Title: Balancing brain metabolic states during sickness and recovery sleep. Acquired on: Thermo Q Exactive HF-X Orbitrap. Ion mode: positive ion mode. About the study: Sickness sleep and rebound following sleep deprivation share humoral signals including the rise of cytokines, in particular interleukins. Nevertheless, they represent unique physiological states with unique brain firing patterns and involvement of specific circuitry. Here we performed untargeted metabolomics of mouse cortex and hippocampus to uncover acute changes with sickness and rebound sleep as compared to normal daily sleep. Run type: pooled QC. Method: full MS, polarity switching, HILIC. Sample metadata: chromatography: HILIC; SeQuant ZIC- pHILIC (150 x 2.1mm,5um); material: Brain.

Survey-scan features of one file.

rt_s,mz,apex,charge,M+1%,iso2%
1304,137.0821,2.7e5,-,-,-
1306,104.0705,2.5e6,-,-,-
1310,85.0760,7.2e5,-,-,-
1314,171.1127,3.0e6,-,-,-
1315,239.1387,4.7e6,-,-,-
1315,104.0705,2.5e6,-,-,-
1320,194.0844,1.8e6,-,-,-
1322,114.0661,4.7e6,-,-,-
1322,104.0705,2.6e6,-,-,-
1324,171.1126,3.3e6,-,-,-
1325,125.0709,3.7e6,-,-,-
1325,104.1069,7.4e5,-,-,-
1332,110.0712,4.1e5,-,-,-
1332,122.0712,2.9e5,-,-,-
1333,85.0759,1.2e6,-,-,-
1333,103.0865,4.6e5,-,-,-
1338,194.0844,1.9e6,-,-,-
1339,114.0662,4.3e6,-,-,-
1343,194.0844,2.0e6,-,-,-
1346,123.0664,3.1e5,-,-,-
1346,137.0821,2.8e5,-,-,-
1346,179.0925,2.8e5,-,-,-
1353,239.1387,4.9e6,-,-,-
1357,194.0844,2.2e6,-,-,-
1358,114.0661,4.1e6,-,-,-
1358,104.0705,3.1e6,-,-,-
1366,171.1126,3.6e6,-,-,-
1370,125.0708,3.6e6,-,-,-
1371,114.0661,4.1e6,-,-,-
1372,171.1126,3.9e6,-,-,-
1373,212.0983,2.7e5,-,-,-
1379,85.0759,2.6e6,-,-,-
1379,83.0603,1.6e6,-,-,-
1379,98.0712,9.1e5,-,-,-
1379,112.0868,6.7e5,-,-,-
1379,110.0711,5.3e5,-,-,-
1379,87.0552,3.2e5,-,-,-
1379,76.0392,3.1e5,-,-,-
1384,194.0844,2.6e6,-,-,-
1390,85.0760,8.5e5,-,-,-
1398,85.0759,1.2e6,-,-,-
1400,190.1072,9.7e5,-,-,-
1401,137.0821,3.4e5,-,-,-
1401,123.0664,2.6e5,-,-,-
1404,130.1589,2.0e6,-,-,-
1410,125.0708,3.8e6,-,-,-
1411,104.0705,4.2e6,-,-,-
1411,114.0661,3.9e6,-,-,-
1411,194.0844,3.1e6,-,-,-
1420,85.0760,1.9e6,-,-,-
1420,110.0712,4.2e5,-,-,-
1422,118.0861,1.9e6,-,-,-
1426,190.1072,1.2e6,-,-,-
1432,171.1126,4.3e6,-,-,-
1432,118.0861,2.1e6,-,-,-
1437,114.0661,3.7e6,-,-,-
1442,190.1072,1.4e6,-,-,-
1447,98.0712,9.7e5,-,-,-
1447,112.0868,9.3e5,-,-,-
1447,85.0759,5.1e5,-,-,-
1447,97.0760,4.0e5,-,-,-
1447,103.0865,2.8e5,-,-,-
1455,88.0756,6.1e6,-,-,-
1457,114.0662,3.8e6,-,-,-
1461,217.1068,2.4e6,-,-,-
1461,85.0759,1.9e6,-,-,-
1461,103.0864,9.2e5,-,-,-
1461,110.0712,5.2e5,-,-,-
1464,104.0705,4.6e6,-,-,-
1472,171.1127,4.9e6,-,-,-
1473,104.0705,4.9e6,-,-,-
1473,85.0760,3.6e6,-,-,-
1473,132.1019,1.5e6,-,-,-
1473,98.0712,1.1e6,-,-,-
1473,103.0866,8.6e5,-,-,-
1473,110.0712,7.5e5,-,-,-
1473,84.0556,5.3e5,-,-,-
1483,104.0705,5.1e6,-,-,-
1483,239.1387,4.9e6,-,-,-
1484,118.0861,3.7e6,-,-,-
1488,212.0988,3.0e5,-,-,-
1492,85.0760,2.8e6,-,-,-
1492,103.0865,9.5e5,-,-,-
1492,112.0868,8.5e5,-,-,-
1492,110.0712,7.3e5,-,-,-
1492,122.0712,3.8e5,-,-,-
1497,85.0759,3.7e6,-,-,-
1497,83.0603,2.1e6,-,-,-
1497,98.0712,1.3e6,-,-,-
1497,103.0865,9.6e5,-,-,-
1497,99.0552,8.5e5,-,-,-
1497,84.0556,6.4e5,-,-,-
1497,87.0916,5.1e5,-,-,-
1497,140.0817,5.0e5,-,-,-
1497,97.0760,4.9e5,-,-,-
1497,76.0392,4.4e5,-,-,-
1497,87.0552,3.3e5,-,-,-
1497,137.0821,2.7e5,-,-,-
1497,101.0345,2.7e5,-,-,-
1507,104.0705,5.1e6,-,-,-
1507,85.0759,3.0e6,-,-,-
1507,110.0712,7.1e5,-,-,-
1507,97.0760,5.6e5,-,-,-
1511,98.0712,1.2e6,-,-,-
1511,103.0865,8.1e5,-,-,-
1511,76.0392,4.5e5,-,-,-
1512,190.1072,1.9e6,-,-,-
1513,212.0989,3.1e5,-,-,-
1514,130.1589,3.2e6,-,-,-
1522,118.0861,3.9e6,-,-,-
1528,98.0712,1.6e6,-,-,-
1528,85.0759,1.2e6,-,-,-
1528,112.0868,1.2e6,-,-,-
1528,110.0712,8.3e5,-,-,-
1528,122.0712,6.9e5,-,-,-
1528,97.0760,6.4e5,-,-,-
1528,73.0759,6.1e5,-,-,-
1528,137.0821,4.6e5,-,-,-
1528,136.0868,3.4e5,-,-,-
1528,163.0977,3.1e5,-,-,-
1529,194.0844,4.6e6,-,-,-
1532,104.0706,4.8e6,-,-,-
1535,85.0760,6.4e5,-,-,-
1535,103.0865,3.2e5,-,-,-
1538,124.0968,1.3e6,-,-,-
1539,190.1072,1.8e6,-,-,-
1540,104.0706,5.4e6,-,-,-
1543,98.0712,1.1e6,-,-,-
1543,85.0759,9.5e5,-,-,-
1543,112.0868,8.2e5,-,-,-
1543,122.0712,4.7e5,-,-,-
1543,103.0865,3.1e5,-,-,-
1543,137.0821,2.7e5,-,-,-
1545,104.0706,4.8e6,-,-,-
1551,130.1590,4.4e6,-,-,-
1551,112.0868,3.9e6,-,-,-
1551,114.0661,3.4e6,-,-,-
1551,140.0818,3.3e6,-,-,-
1551,137.0821,2.3e6,-,-,-
1551,84.0556,2.2e6,-,-,-
1551,123.0665,2.0e6,-,-,-
1551,179.0926,1.8e6,-,-,-
1551,165.0770,1.5e6,-,-,-
1551,110.0712,1.4e6,-,-,-
1551,151.0972,1.3e6,-,-,-
1551,126.0661,1.2e6,-,-,-
1551,122.0712,1.2e6,-,-,-
1551,136.0869,1.1e6,-,-,-
1551,156.0767,1.0e6,-,-,-
1551,152.0817,1.0e6,-,-,-
1551,97.0760,9.4e5,-,-,-
1551,163.0977,8.7e5,-,-,-
1551,138.0661,8.2e5,-,-,-
1551,125.0821,7.1e5,-,-,-
1551,149.0821,6.9e5,-,-,-
1551,176.0927,6.9e5,-,-,-
1551,117.0658,6.2e5,-,-,-
1551,89.0709,6.0e5,-,-,-
1551,145.0971,5.4e5,-,-,-
1551,191.0926,5.2e5,-,-,-
1551,209.1032,5.0e5,-,-,-
1551,142.0610,4.8e5,-,-,-
1551,153.0770,4.4e5,-,-,-
1551,184.1079,4.4e5,-,-,-
1551,100.0392,3.9e5,-,-,-
1551,218.1032,3.8e5,-,-,-
1551,143.0814,3.5e5,-,-,-
1551,100.0504,3.4e5,-,-,-
1551,134.0712,3.2e5,-,-,-
1551,148.0868,3.1e5,-,-,-
1551,131.0815,2.9e5,-,-,-
1553,135.1014,3.2e6,-,-,-
1554,85.0759,1.5e6,-,-,-
